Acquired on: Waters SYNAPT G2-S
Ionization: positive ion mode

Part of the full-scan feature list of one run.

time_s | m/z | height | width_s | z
561 | 297.240 | 6.6e2 | 12 | -
561 | 600.408 | 3.4e2 | 6 | -
561 | 190.051 | 3.1e2 | 27 | -
562 | 820.649 | 1.5e3 | 19 | -
562 | 565.377 | 9.8e2 | 8 | -
562 | 415.153 | 8.5e2 | 6 | -
562 | 522.597 | 4.6e2 | 17 | -
563 | 841.587 | 4.2e2 | 20 | -
563 | 187.144 | 3.3e2 | 37 | -
564 | 533.312 | 5.5e2 | 7 | -
564 | 777.625 | 5.1e2 | 13 | -
565 | 319.285 | 1.4e3 | 7 | -
565 | 365.136 | 5.6e2 | 20 | -
565 | 905.695 | 4.3e2 | 7 | -
565 | 612.471 | 3.4e2 | 14 | -
566 | 363.310 | 4.4e3 | 7 | 1
566 | 503.205 | 3.2e3 | 6 | -
566 | 401.266 | 2.5e3 | 5 | -
566 | 487.231 | 2.2e3 | 6 | -
566 | 385.293 | 2.1e3 | 5 | -
566 | 355.285 | 1.7e3 | 7 | -
566 | 327.254 | 1.6e3 | 7 | -
566 | 600.467 | 1.4e3 | 7 | 1
566 | 521.380 | 1.3e3 | 49 | -
566 | 544.458 | 1.3e3 | 7 | -
566 | 516.426 | 1.3e3 | 7 | -
566 | 758.568 | 1.1e3 | 8 | -
566 | 459.179 | 1.1e3 | 5 | -
566 | 443.204 | 1.1e3 | 6 | -
566 | 380.336 | 9.7e2 | 7 | -
566 | 824.768 | 9.5e2 | 10 | 1
566 | 341.267 | 8.6e2 | 6 | -
566 | 836.616 | 8.3e2 | 8 | 1
566 | 357.241 | 7.8e2 | 6 | -
566 | 776.533 | 7.1e2 | 40 | -
566 | 670.506 | 6.8e2 | 7 | -
566 | 337.274 | 6.3e2 | 30 | -
566 | 836.769 | 6.2e2 | 10 | -
566 | 794.721 | 6.1e2 | 9 | -
566 | 808.737 | 5.4e2 | 4 | -
